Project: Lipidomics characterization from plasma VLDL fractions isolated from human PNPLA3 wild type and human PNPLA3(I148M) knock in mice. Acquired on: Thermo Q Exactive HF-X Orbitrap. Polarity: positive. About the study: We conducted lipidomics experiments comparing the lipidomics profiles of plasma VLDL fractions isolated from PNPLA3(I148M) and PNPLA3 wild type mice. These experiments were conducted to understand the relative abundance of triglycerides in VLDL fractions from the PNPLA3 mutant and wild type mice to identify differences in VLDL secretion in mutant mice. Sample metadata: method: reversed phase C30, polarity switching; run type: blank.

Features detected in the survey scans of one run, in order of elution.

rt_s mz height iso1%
711 356.2851 1.5e5 -
711 226.0991 1.4e5 -
711 496.3848 1.3e5 -
711 365.1922 1.3e5 -
711 647.6274 1.8e5 -
711 740.6997 1.3e5 -
712 249.1462 1.4e5 -
712 633.6299 1.2e5 -
713 302.2335 1.9e5 -
713 248.1352 1.5e5 -
713 245.1719 1.4e5 -
715 249.1705 1.6e5 -
715 551.2402 1.3e5 -
715 258.1560 1.3e5 -
716 257.1722 1.7e5 -
716 242.0347 1.6e5 -
716 565.5345 1.6e5 -
716 340.3320 1.5e5 -
716 293.2697 1.3e5 -
716 733.5503 1.2e5 -
717 521.4860 1.7e5 -
717 455.3772 1.6e5 -
717 265.2021 1.5e5 -
717 321.2642 1.2e5 -
718 746.6776 3.6e5 -
718 229.1045 1.6e5 -
718 228.1167 1.6e5 -
718 461.4464 1.5e5 -
718 509.4942 1.3e5 -
718 227.1005 1.3e5 -
718 343.2239 1.3e5 -
718 549.5168 1.5e5 -
718 281.1721 1.4e5 -
718 226.0119 1.2e5 -
719 759.6773 2.2e5 -
719 283.2127 2.0e5 -
719 816.7201 1.9e5 -
719 309.2276 1.9e5 -
719 245.1356 1.3e5 -
719 256.1538 1.3e5 -
